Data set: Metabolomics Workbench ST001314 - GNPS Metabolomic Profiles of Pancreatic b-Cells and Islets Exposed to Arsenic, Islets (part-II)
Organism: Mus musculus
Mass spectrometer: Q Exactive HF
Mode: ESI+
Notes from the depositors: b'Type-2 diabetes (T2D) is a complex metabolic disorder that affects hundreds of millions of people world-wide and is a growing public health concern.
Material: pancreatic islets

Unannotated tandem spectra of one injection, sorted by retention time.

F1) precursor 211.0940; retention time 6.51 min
(211.0927 100)
(179.0263 11)
(164.9480 10)
(150.9689 16)
(137.0591 10)
(132.9586 13)
(132.9034 10)
(123.0417 39)
(104.9643 9)
(84.9597 14)

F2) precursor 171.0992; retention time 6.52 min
(171.0990 100)
(158.0171 14)
(157.0466 1)
(157.0178 24)
(139.0071 2)
(129.9854 1)
(128.9858 2)
(112.9655 2)
(89.0707 2)
(88.9525 7)

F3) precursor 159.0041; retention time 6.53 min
(147.0207 18)
(146.9937 77)
(146.9733 28)
(132.9574 45)
(129.0304 89)
(127.0345 43)
(116.9655 22)
(115.0145 100)
(114.9483 32)
(96.9376 50)

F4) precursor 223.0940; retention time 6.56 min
(223.0941 100)
(205.0826 21)
(195.9743 7)
(177.9671 18)
(163.9777 9)
(162.9984 12)
(149.9611 9)
(149.0227 6)
(145.9667 10)
(84.9596 28)

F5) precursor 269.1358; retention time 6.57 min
(255.0538 8)
(240.9090 16)
(237.0445 14)
(222.9738 12)
(222.8999 9)
(219.0306 7)
(210.8992 6)
(181.0835 100)
(123.0419 54)
(84.9597 25)

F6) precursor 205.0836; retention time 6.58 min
(205.0830 61)
(191.9706 34)
(190.9961 100)
(177.9563 39)
(176.9795 8)
(172.9853 11)
(163.9776 21)
(163.0024 15)
(145.9667 21)
(84.9596 17)

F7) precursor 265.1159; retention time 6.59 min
(251.0054 46)
(250.9387 51)
(233.0701 28)
(232.9257 100)
(220.9954 89)
(204.9326 23)
(202.9845 40)
(190.9866 26)
(158.9286 35)
(84.9596 34)

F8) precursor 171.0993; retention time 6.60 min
(171.0988 43)
(158.0170 63)
(157.0180 100)
(143.0026 8)
(128.9860 11)
(114.9705 8)
(112.9654 9)
(89.0704 9)
(88.9525 28)
(78.9497 7)

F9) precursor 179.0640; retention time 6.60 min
(179.0637 100)
(164.0401 12)
(150.9676 5)
(147.0195 3)
(132.9557 8)
(119.0181 7)
(118.9423 3)
(104.9636 7)
(90.9476 6)
(84.9596 11)

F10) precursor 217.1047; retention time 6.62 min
(217.1051 100)
(203.0171 66)
(202.9654 11)
(199.0230 6)
(189.0007 17)
(185.0060 22)
(173.0051 10)
(170.9904 5)
(154.9948 5)
(84.9598 6)

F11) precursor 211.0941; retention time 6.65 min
(211.0929 100)
(196.9961 9)
(179.0291 6)
(150.9693 15)
(146.9663 7)
(137.0575 6)
(132.9588 9)
(123.0416 25)
(104.9640 7)
(84.9597 13)

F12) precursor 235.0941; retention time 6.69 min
(235.0936 78)
(221.9791 24)
(220.9832 39)
(207.0541 100)
(203.0229 13)
(190.9702 17)
(189.0435 34)
(179.1069 14)
(163.0280 41)
(145.0176 14)

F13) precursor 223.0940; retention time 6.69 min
(223.0937 100)
(205.0846 14)
(205.0426 15)
(177.9646 36)
(177.0502 14)
(163.9769 20)
(162.9987 20)
(149.0232 12)
(145.9666 19)
(84.9597 47)

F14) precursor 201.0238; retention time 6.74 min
(187.0191 87)
(172.9806 11)
(159.0130 100)
(154.9646 56)
(144.9970 34)
(144.0137 33)
(136.9541 10)
(130.9819 11)
(108.9589 45)
(106.9433 29)

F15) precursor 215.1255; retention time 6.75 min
(215.1262 100)
(201.0400 9)
(200.9512 11)
(186.9334 9)
(182.9035 36)
(157.0256 12)
(142.0027 9)
(132.9032 37)
(84.9593 12)
(74.0962 9)

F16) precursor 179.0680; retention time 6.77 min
(164.0404 51)
(159.0128 39)
(150.9672 48)
(136.9530 44)
(132.9558 87)
(119.0182 80)
(118.9423 42)
(104.9630 71)
(90.9479 57)
(84.9598 100)

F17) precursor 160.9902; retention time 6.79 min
(159.0132 82)
(146.9937 66)
(146.9732 31)
(132.9574 39)
(129.0304 80)
(127.0345 41)
(116.9656 21)
(115.0144 100)
(114.9480 24)
(96.9375 41)

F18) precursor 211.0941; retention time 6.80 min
(211.0927 100)
(196.9960 6)
(179.0287 9)
(164.9479 8)
(150.9682 16)
(132.9585 6)
(132.9031 8)
(123.0424 17)
(84.9595 10)
(80.9480 7)

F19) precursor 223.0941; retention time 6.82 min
(223.0932 100)
(208.9565 9)
(205.0821 10)
(195.9771 9)
(177.9647 33)
(163.9782 15)
(162.9986 16)
(149.9621 13)
(145.9671 14)
(84.9596 39)

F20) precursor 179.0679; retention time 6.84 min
(164.0398 33)
(150.9682 65)
(136.9524 34)
(132.9563 84)
(119.0183 75)
(118.9420 36)
(104.9635 66)
(90.9477 62)
(84.9597 100)
(72.9371 35)

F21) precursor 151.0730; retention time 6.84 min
(136.9899 15)
(122.9740 26)
(119.0189 49)
(118.9793 18)
(104.9633 100)
(102.9477 15)
(90.9478 21)
(88.9684 24)
(86.9541 25)
(72.9371 18)

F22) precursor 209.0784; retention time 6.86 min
(209.0787 31)
(181.0092 5)
(177.0079 6)
(163.0022 41)
(149.0114 5)
(144.9942 16)
(116.9979 5)
(102.9702 15)
(98.9864 9)
(84.9596 100)

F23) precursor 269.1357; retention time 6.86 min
(269.1393 100)
(240.9100 12)
(237.1079 7)
(228.9068 6)
(222.9749 14)
(195.0986 8)
(181.0835 78)
(143.1182 11)
(123.0417 45)
(84.9597 10)

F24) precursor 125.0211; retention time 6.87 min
(111.0232 100)
(97.0645 2)
(97.0076 14)
(93.0129 11)
(92.9495 2)
(88.9526 3)
(79.0543 3)
(78.9971 5)
(69.0344 3)

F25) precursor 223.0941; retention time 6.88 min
(223.0938 100)
(208.9569 8)
(205.0830 10)
(177.9639 25)
(163.9764 14)
(162.9956 13)
(149.0225 7)
(145.9659 12)
(90.9471 10)
(84.9596 30)

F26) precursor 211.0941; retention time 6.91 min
(211.0934 100)
(183.0769 5)
(179.0665 4)
(179.0264 8)
(151.0731 17)
(150.9678 10)
(132.9577 6)
(132.9028 6)
(123.0414 10)
(84.9591 8)

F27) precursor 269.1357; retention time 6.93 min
(269.1396 100)
(241.0028 10)
(240.9074 17)
(237.1100 15)
(222.9761 14)
(218.0958 9)
(195.0983 18)
(181.0838 27)
(123.0420 25)
(84.9594 10)

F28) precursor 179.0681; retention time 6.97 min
(159.0131 29)
(150.9675 52)
(147.0161 36)
(132.9554 63)
(119.0187 73)
(118.9426 28)
(104.9631 57)
(90.9476 63)
(84.9597 100)
(72.9365 31)

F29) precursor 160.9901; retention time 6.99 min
(159.0132 82)
(146.9929 58)
(146.9729 25)
(133.0247 19)
(132.9576 45)
(129.0303 93)
(127.0345 44)
(115.0144 100)
(114.9478 28)
(96.9375 37)

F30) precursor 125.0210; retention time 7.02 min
(111.0232 100)
(97.0642 2)
(97.0080 16)
(93.0123 11)
(88.9523 3)
(83.0487 2)
(79.0538 3)
(78.9964 5)

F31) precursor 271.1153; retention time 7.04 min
(271.1128 100)
(257.9053 27)
(256.9038 26)
(239.0602 13)
(228.9111 11)
(224.9677 12)
(201.9153 13)
(200.9158 21)
(197.0793 27)
(84.9598 33)

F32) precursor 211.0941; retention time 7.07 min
(211.0932 100)
(196.9986 8)
(179.0665 8)
(179.0276 9)
(169.0853 12)
(150.9688 15)
(132.9027 7)
(123.0412 26)
(104.9633 8)
(84.9597 13)

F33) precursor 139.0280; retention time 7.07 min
(125.0390 17)
(114.0891 17)
(111.0233 18)
(106.9630 10)
(102.9701 11)
(96.0784 6)
(90.9525 6)
(88.9526 51)
(84.9597 51)
(74.0963 100)

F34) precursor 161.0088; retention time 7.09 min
(159.0132 75)
(146.9931 56)
(146.9730 23)
(133.0248 22)
(132.9587 37)
(129.0303 89)
(127.0346 44)
(115.0145 100)
(114.9481 24)
(96.9376 33)

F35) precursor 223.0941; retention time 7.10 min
(223.0929 100)
(208.9559 13)
(205.0821 11)
(177.9646 38)
(163.9771 16)
(163.0280 13)
(162.9981 18)
(149.9610 14)
(145.9665 20)
(84.9594 50)

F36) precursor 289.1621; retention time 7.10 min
(289.1640 100)
(260.9380 16)
(243.9324 6)
(242.9283 60)
(224.9213 8)
(220.9347 18)
(216.9149 7)
(200.9203 7)
(90.9766 28)
(84.9594 11)

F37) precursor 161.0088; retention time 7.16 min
(161.0099 19)
(159.0132 69)
(146.9934 52)
(146.9732 23)
(132.9578 37)
(129.0303 89)
(127.0343 40)
(115.0145 100)
(114.9482 22)
(96.9375 30)

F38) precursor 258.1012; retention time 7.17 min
(245.0899 2)
(244.0852 100)
(226.0745 30)
(208.0640 3)

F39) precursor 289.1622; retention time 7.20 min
(289.1630 100)
(260.9381 14)
(244.0862 10)
(242.9286 55)
(224.9216 7)
(220.9344 11)
(216.9131 6)
(200.9197 7)
(90.9765 21)
(84.9594 11)

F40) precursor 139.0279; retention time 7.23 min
(125.0390 24)
(114.0889 20)
(111.0236 21)
(106.9631 12)
(102.9702 14)
(96.0783 6)
(90.9518 7)
(88.9525 55)
(84.9596 55)
(74.0963 100)

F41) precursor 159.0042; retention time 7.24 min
(146.9936 46)
(146.9732 23)
(133.0246 21)
(132.9590 34)
(129.0302 88)
(127.0345 42)
(115.0144 100)
(114.9482 20)
(113.0186 14)
(96.9376 30)

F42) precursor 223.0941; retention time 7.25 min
(223.0940 100)
(208.9566 11)
(177.9652 35)
(163.9776 16)
(162.9960 17)
(149.9617 10)
(149.0237 10)
(145.9670 23)
(90.9476 11)
(84.9596 39)

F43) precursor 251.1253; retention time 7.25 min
(251.1279 100)
(236.9907 61)
(220.9955 9)
(218.9802 33)
(206.9796 93)
(205.0105 10)
(193.0835 50)
(192.9653 14)
(188.9695 31)
(98.9843 14)

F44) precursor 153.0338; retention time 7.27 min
(139.0167 3)
(125.0390 6)
(116.9856 4)
(111.0231 11)
(106.9632 5)
(104.9479 3)
(102.9700 11)
(88.9525 25)
(84.9596 100)
(70.9804 4)

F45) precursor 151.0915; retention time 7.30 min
(136.9898 14)
(122.9740 25)
(119.0189 42)
(118.9790 17)
(104.9633 100)
(102.9476 15)
(90.9477 19)
(88.9683 20)
(86.9542 25)
(72.9371 17)

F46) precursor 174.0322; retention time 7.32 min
(161.0102 35)
(160.0139 100)
(159.0144 12)
(157.9980 6)
(145.9976 6)
(132.0804 7)
(131.9815 10)
(117.9660 7)
(114.9638 7)
(98.9592 10)

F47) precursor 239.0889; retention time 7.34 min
(239.0887 100)
(224.9718 30)
(220.9759 5)
(208.9765 6)
(207.0970 15)
(206.9622 9)
(194.9615 16)
(181.9173 6)
(89.0598 5)
(84.9595 8)

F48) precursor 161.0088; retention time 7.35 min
(159.0133 62)
(146.9926 45)
(146.9728 23)
(133.0250 17)
(132.9585 27)
(129.0305 83)
(127.0345 40)
(115.0145 100)
(114.9483 20)
(96.9374 30)

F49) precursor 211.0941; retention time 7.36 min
(211.0930 100)
(196.9960 17)
(194.1147 40)
(150.9685 27)
(132.9572 15)
(132.9021 13)
(123.0416 20)
(104.9635 14)
(84.9592 19)
(80.9479 12)

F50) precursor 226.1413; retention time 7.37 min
(226.1424 26)
(205.0910 7)
(195.1170 3)
(194.1151 100)
(183.0773 2)
(161.0642 3)
(90.9764 4)
(84.9586 3)

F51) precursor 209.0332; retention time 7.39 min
(181.0089 5)
(177.0076 5)
(163.0015 38)
(149.0123 4)
(144.9913 15)
(120.9805 4)
(116.9988 5)
(102.9702 16)
(98.9864 8)
(84.9596 100)

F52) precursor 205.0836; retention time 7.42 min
(205.0818 34)
(191.9711 42)
(190.9962 100)
(177.9566 47)
(172.9848 12)
(163.9767 23)
(163.0025 18)
(158.9647 10)
(145.9667 29)
(84.9598 17)

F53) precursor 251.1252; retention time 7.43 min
(251.1283 62)
(236.9909 62)
(220.9953 10)
(218.9802 38)
(206.9797 100)
(193.0835 27)
(192.9637 14)
(188.9697 38)
(156.9953 27)
(98.9839 15)

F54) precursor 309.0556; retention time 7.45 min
(263.9037 3)
(241.0681 100)
(221.0402 4)
(218.8690 5)
(197.0393 5)
(181.0469 23)
(169.0471 4)
(163.0730 4)
(159.0653 11)
(90.9767 20)

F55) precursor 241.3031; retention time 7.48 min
(218.2026 5)
(182.0489 6)
(181.0470 100)
(159.0651 28)

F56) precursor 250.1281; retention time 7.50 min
(236.9905 79)
(235.9974 14)
(220.9945 10)
(218.9804 38)
(206.9798 100)
(205.9827 18)
(192.9638 18)
(188.9686 35)
(187.9737 10)
(98.9843 15)

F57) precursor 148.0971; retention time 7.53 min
(125.0027 2)
(120.9810 4)
(111.0233 3)
(102.9702 17)
(88.0758 3)
(84.9596 100)

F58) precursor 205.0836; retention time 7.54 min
(205.0819 27)
(191.9707 42)
(190.9960 100)
(177.9564 47)
(172.9849 13)
(163.9768 23)
(163.0025 14)
(158.9644 11)
(145.9663 26)
(84.9597 18)

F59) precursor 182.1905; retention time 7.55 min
(182.1901 33)
(149.9598 20)
(122.9738 18)
(105.9348 26)
(104.9633 40)
(102.9476 22)
(90.9477 44)
(85.9630 32)
(84.9596 100)
(72.9371 20)

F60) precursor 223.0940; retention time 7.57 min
(223.0928 100)
(208.9556 9)
(195.9779 12)
(191.9814 9)
(177.9645 32)
(163.9755 17)
(162.9973 14)
(145.9668 14)
(105.9345 10)
(84.9595 39)

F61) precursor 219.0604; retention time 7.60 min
(219.0621 81)
(206.0134 4)
(205.0116 100)
(203.1457 5)
(190.9945 17)
(187.0008 15)
(175.0013 15)
(172.9518 3)
(156.9918 5)
(84.9596 5)

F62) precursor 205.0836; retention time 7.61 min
(205.0827 31)
(191.9705 39)
(190.9959 100)
(177.9566 46)
(172.9838 10)
(163.9769 23)
(163.0022 15)
(158.9640 13)
(145.9664 26)
(84.9597 16)

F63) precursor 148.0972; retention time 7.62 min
(120.9809 4)
(111.0233 3)
(102.9702 16)
(88.0758 3)
(84.9597 100)

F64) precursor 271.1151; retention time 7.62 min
(271.1176 100)
(257.8995 22)
(257.0174 14)
(256.9093 20)
(200.9168 15)
(197.0784 48)
(137.0565 10)
(125.0204 9)
(123.0416 12)
(84.9597 21)

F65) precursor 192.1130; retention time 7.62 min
(166.9865 5)
(165.9761 6)
(162.9997 9)
(148.9754 15)
(147.9657 11)
(135.0439 13)
(134.9953 7)
(103.9393 7)
(102.9700 17)
(84.9597 100)

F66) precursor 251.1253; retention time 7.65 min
(251.1277 76)
(237.0699 14)
(236.9903 68)
(220.9967 10)
(218.9810 35)
(207.9807 10)
(206.9794 100)
(192.9640 15)
(188.9686 33)
(98.9843 18)

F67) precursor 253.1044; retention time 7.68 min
(238.9883 15)
(238.9407 17)
(224.9346 18)
(220.9778 10)
(208.9759 30)
(206.9255 16)
(165.0528 17)
(123.0415 100)
(98.9843 30)
(84.9593 20)

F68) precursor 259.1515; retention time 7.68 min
(259.1536 100)
(244.9799 89)
(231.9708 19)
(230.9581 19)
(227.9339 15)
(213.9608 22)
(212.9459 20)
(203.9380 28)
(183.9124 15)
(84.9598 21)

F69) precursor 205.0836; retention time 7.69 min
(205.0827 20)
(191.9707 43)
(190.9958 100)
(177.9562 48)
(172.9841 12)
(163.9766 24)
(163.0029 18)
(158.9636 14)
(145.9663 28)
(84.9594 19)

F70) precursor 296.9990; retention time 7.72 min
(282.9846 100)
(264.9753 40)
(254.9884 37)
(252.9732 19)
(236.9790 33)
(223.0139 19)
(205.0056 62)
(190.9899 13)
(175.9790 12)
(165.9948 11)

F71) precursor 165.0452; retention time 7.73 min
(134.9963 5)
(120.0201 3)
(116.9857 7)
(106.9636 3)
(104.9480 3)
(102.9701 10)
(84.9596 100)

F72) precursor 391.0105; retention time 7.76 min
(391.0095 62)
(258.9957 3)
(245.9809 2)
(244.9800 100)
(226.9712 4)
(167.0338 7)
(149.0233 47)
(71.0856 5)
(57.0698 3)

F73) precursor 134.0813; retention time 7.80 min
(120.9807 4)
(102.9701 17)
(88.0756 4)
(84.9596 100)

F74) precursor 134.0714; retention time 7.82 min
(134.0709 19)
(120.9807 4)
(102.9701 17)
(88.0756 5)
(84.9596 100)

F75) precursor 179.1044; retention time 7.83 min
(179.1046 72)
(150.9678 48)
(147.0204 23)
(146.9946 26)
(132.9565 68)
(119.0182 58)
(118.9427 23)
(104.9625 45)
(90.9476 40)
(84.9598 100)

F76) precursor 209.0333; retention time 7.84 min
(181.0079 5)
(177.0096 5)
(163.0019 38)
(149.0123 4)
(144.9907 14)
(120.9804 4)
(116.9991 5)
(102.9701 14)
(98.9867 9)
(84.9597 100)

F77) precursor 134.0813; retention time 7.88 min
(120.9810 4)
(102.9702 17)
(88.0756 4)
(84.9597 100)

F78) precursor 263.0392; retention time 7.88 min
(249.0227 100)
(248.9694 8)
(234.9625 7)
(231.0119 20)
(216.9514 6)
(192.9108 7)
(116.9659 13)
(105.0334 40)
(84.9597 11)
(80.9450 10)

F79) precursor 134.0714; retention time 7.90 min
(134.0710 16)
(120.9809 5)
(102.9702 17)
(88.0757 5)
(84.9597 100)

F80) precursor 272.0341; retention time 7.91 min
(258.8978 54)
(257.9052 30)
(244.0043 30)
(230.9068 23)
(225.9922 74)
(202.9108 54)
(201.9145 21)
(197.0103 14)
(105.0335 100)
(84.9598 13)

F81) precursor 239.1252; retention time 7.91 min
(224.9695 32)
(221.1150 9)
(215.0217 29)
(207.0980 19)
(197.0120 100)
(194.9604 17)
(181.9173 9)
(179.0009 26)
(105.0332 26)
(84.9596 17)

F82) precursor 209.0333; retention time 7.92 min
(181.0069 5)
(177.0083 5)
(163.0019 38)
(149.0123 5)
(144.9942 15)
(120.9810 4)
(116.9996 4)
(102.9702 16)
(98.9866 8)
(84.9597 100)

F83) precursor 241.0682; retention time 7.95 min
(227.9378 60)
(226.9514 16)
(219.9311 22)
(209.1133 15)
(203.9371 15)
(201.9222 62)
(183.9121 100)
(181.0474 88)
(159.0647 25)
(105.0333 15)

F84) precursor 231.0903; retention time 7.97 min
(217.0751 100)
(217.0317 41)
(203.0170 27)
(199.0607 37)
(199.0227 16)
(198.9864 32)
(187.0208 11)
(185.0082 9)
(183.9121 10)
(84.9600 13)

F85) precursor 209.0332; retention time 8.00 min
(181.0101 4)
(177.0074 5)
(163.0015 38)
(149.0120 3)
(144.9907 15)
(120.9803 4)
(116.9986 4)
(102.9702 16)
(98.9866 7)
(84.9596 100)

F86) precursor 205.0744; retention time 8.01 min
(166.0352 14)
(165.0430 100)
(164.0397 36)

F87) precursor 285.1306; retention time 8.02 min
(285.1313 100)
(260.9382 6)
(256.8841 18)
(242.9301 24)
(238.9459 8)
(211.0949 9)
(197.0790 36)
(137.0582 12)
(123.0409 30)
(84.9597 28)

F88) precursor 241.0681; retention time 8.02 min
(229.9161 18)
(227.9374 45)
(226.9523 13)
(219.9329 18)
(209.1149 38)
(203.9387 11)
(201.9217 56)
(183.9119 100)
(181.0470 56)
(159.0657 20)

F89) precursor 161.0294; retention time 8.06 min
(159.0131 51)
(146.9931 34)
(133.0641 29)
(133.0253 22)
(132.9581 30)
(129.0302 88)
(127.0344 43)
(115.0145 100)
(105.0333 22)
(96.9375 27)

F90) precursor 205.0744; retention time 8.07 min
(166.0352 14)
(165.0431 100)
(164.0396 38)
(163.0333 2)

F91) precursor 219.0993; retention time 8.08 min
(219.1002 12)
(206.0122 4)
(205.0117 100)
(191.0602 4)
(190.9947 18)
(187.0006 17)
(175.0012 16)
(173.0130 3)
(156.9905 5)
(84.9598 6)

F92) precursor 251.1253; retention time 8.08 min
(251.1259 100)
(236.9906 53)
(220.9970 7)
(218.9809 28)
(206.9796 78)
(205.0124 10)
(192.9642 10)
(188.9691 28)
(163.1089 10)
(98.9844 12)

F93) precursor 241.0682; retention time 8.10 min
(229.9193 17)
(227.9382 46)
(226.9535 13)
(219.9318 20)
(209.1147 45)
(203.9382 15)
(201.9225 65)
(183.9117 100)
(181.0471 55)
(159.0643 16)

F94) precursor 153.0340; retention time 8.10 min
(139.0166 4)
(125.0390 9)
(111.0232 14)
(106.9633 8)
(104.9480 4)
(102.9702 11)
(88.9525 32)
(84.9596 100)
(70.9803 7)
(56.9650 4)

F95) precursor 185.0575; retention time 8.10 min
(152.9691 10)
(138.9891 12)
(124.9736 6)
(121.1020 3)
(120.9787 8)
(107.0856 3)
(106.9634 30)
(104.9484 8)
(88.9525 100)
(84.9597 11)

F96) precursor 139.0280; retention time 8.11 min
(125.0390 30)
(114.0893 19)
(111.0236 25)
(106.9632 9)
(102.9702 6)
(96.0778 6)
(90.9529 7)
(88.9526 53)
(84.9597 40)
(74.0964 100)

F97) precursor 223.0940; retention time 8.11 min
(223.0919 100)
(208.9534 5)
(195.9774 6)
(177.9648 21)
(163.9765 12)
(163.0272 6)
(162.9945 9)
(149.9600 7)
(145.9663 14)
(84.9598 22)

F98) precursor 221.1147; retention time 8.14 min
(221.1146 100)
(207.0536 5)
(207.0106 10)
(192.9845 6)
(189.0459 4)
(180.0361 5)
(175.0276 7)
(106.0857 18)
(90.9765 75)
(84.9595 25)

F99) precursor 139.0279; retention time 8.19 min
(125.0391 25)
(114.0885 19)
(111.0230 18)
(106.9629 8)
(102.9703 9)
(97.0642 4)
(90.9520 9)
(88.9526 48)
(84.9596 35)
(74.0963 100)

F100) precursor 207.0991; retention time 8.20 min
(207.1019 100)
(193.0016 4)
(192.9721 5)
(178.9577 8)
(166.0356 20)
(165.0068 5)
(160.9618 6)
(146.9678 4)
(98.9591 6)
(84.9597 11)
